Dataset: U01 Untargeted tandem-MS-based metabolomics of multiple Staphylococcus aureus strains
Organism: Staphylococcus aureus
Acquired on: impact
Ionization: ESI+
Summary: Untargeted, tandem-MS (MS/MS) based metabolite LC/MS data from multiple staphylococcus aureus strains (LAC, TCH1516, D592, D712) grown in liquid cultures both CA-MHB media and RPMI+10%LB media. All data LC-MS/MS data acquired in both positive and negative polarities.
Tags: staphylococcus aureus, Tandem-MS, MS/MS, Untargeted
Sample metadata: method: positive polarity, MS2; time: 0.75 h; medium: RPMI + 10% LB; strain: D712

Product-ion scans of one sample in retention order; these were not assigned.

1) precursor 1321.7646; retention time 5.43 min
195.115 = 7
197.126 = 10
296.198 = 15
342.176 = 9
358.214 = 6
367.261 = 7
395.270 = 7
454.222 = 9
455.263 = 12
492.321 = 7
583.323 = 27
682.387 = 8
683.408 = 7
736.436 = 10
849.518 = 11
926.500 = 79
926.594 = 8
927.503 = 51
928.505 = 17
977.580 = 40
978.600 = 14
1321.755 = 100

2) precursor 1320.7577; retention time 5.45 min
395.270 = 9
454.240 = 9
456.263 = 8
464.315 = 11
472.235 = 7
492.310 = 11
533.712 = 8
583.315 = 25
682.389 = 12
736.429 = 8
838.453 = 7
849.518 = 8
926.506 = 54
927.502 = 38
927.559 = 9
928.493 = 12
928.836 = 7
977.576 = 28
1025.572 = 11
1090.244 = 8
1281.131 = 8
1320.750 = 100

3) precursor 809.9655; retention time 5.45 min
195.108 = 7
200.145 = 22
229.154 = 9
230.107 = 6
263.138 = 36
320.199 = 5
326.114 = 5
326.207 = 11
360.191 = 100
361.194 = 8
383.201 = 5
409.249 = 9
465.689 = 6
535.235 = 5
536.329 = 5
537.288 = 8
574.124 = 5
606.193 = 6
621.355 = 5
638.353 = 7
644.017 = 8
709.736 = 5

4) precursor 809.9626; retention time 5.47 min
195.113 = 9
200.135 = 8
211.052 = 7
229.156 = 6
263.136 = 47
264.125 = 6
278.697 = 8
323.176 = 7
360.192 = 100
361.196 = 13
391.235 = 9
409.242 = 9
415.113 = 7
449.760 = 7
531.308 = 7
537.304 = 9
557.808 = 7
584.317 = 7
622.034 = 10
628.988 = 6
638.352 = 12
645.009 = 8

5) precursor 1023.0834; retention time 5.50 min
226.111 = 7
263.136 = 22
308.191 = 5
360.133 = 4
360.190 = 100
361.192 = 22
362.190 = 4
367.281 = 4
453.241 = 4
460.264 = 4
487.241 = 4
538.319 = 4
545.789 = 4
635.377 = 4
636.346 = 4
643.984 = 4
653.359 = 17
654.364 = 4
734.870 = 4
760.410 = 4
770.592 = 4
934.568 = 5

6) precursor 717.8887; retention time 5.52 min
169.133 = 26
197.127 = 14
229.160 = 6
245.112 = 100
246.115 = 8
296.194 = 7
310.140 = 16
311.141 = 6
342.179 = 13
355.161 = 6
381.209 = 19
409.204 = 33
455.266 = 14
480.280 = 10
486.262 = 5
508.273 = 35
509.265 = 10
555.321 = 6
583.324 = 30
584.328 = 22
607.331 = 13
682.391 = 6

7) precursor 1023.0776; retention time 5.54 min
187.146 = 5
203.099 = 8
250.108 = 8
263.142 = 8
264.142 = 6
308.191 = 5
341.143 = 6
360.190 = 100
361.191 = 39
362.195 = 5
425.253 = 5
453.241 = 5
459.265 = 9
498.783 = 5
636.330 = 5
653.362 = 16
654.372 = 6
718.236 = 5
747.367 = 7
813.349 = 5
867.814 = 5
934.554 = 5

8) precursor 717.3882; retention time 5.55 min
169.132 = 30
197.125 = 13
217.131 = 9
229.152 = 9
245.113 = 100
246.115 = 14
292.130 = 12
296.197 = 14
310.143 = 12
342.183 = 18
381.214 = 42
382.218 = 9
409.209 = 40
410.212 = 10
427.256 = 9
455.268 = 21
480.281 = 11
508.275 = 38
509.276 = 9
555.336 = 14
583.326 = 42
584.337 = 14

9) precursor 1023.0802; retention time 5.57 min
201.089 = 5
203.098 = 8
226.110 = 7
247.156 = 5
263.140 = 21
268.195 = 6
337.224 = 5
360.039 = 6
360.191 = 100
361.180 = 13
409.252 = 13
454.245 = 5
522.274 = 6
538.223 = 5
583.327 = 6
623.831 = 6
636.359 = 7
638.336 = 8
653.368 = 14
654.361 = 9
934.517 = 6
968.055 = 6

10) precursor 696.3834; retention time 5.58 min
155.115 = 11
183.148 = 7
200.139 = 27
201.145 = 8
217.132 = 8
226.121 = 9
228.138 = 7
245.113 = 100
308.193 = 11
342.181 = 15
355.153 = 8
358.217 = 9
409.237 = 6
427.266 = 8
440.243 = 9
455.261 = 14
472.292 = 13
537.301 = 9
583.320 = 27
584.320 = 12
622.034 = 15
638.350 = 15

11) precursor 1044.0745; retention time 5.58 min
228.134 = 3
245.111 = 100
246.118 = 13
342.172 = 6
355.159 = 7
356.162 = 4
373.172 = 13
427.268 = 4
455.275 = 6
472.300 = 4
486.265 = 6
555.331 = 4
583.320 = 29
584.331 = 10
638.350 = 9
682.392 = 4
827.431 = 40
828.434 = 22
829.437 = 7
865.489 = 5
1032.610 = 12
1033.612 = 5

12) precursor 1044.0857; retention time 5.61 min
228.131 = 4
245.112 = 100
246.115 = 12
342.180 = 9
355.160 = 11
356.149 = 4
373.171 = 8
455.263 = 17
456.267 = 5
555.327 = 4
583.328 = 25
584.335 = 12
585.337 = 3
638.353 = 8
827.428 = 38
828.435 = 24
829.438 = 8
865.478 = 4
926.468 = 4
927.499 = 4
1032.599 = 7
1033.616 = 5
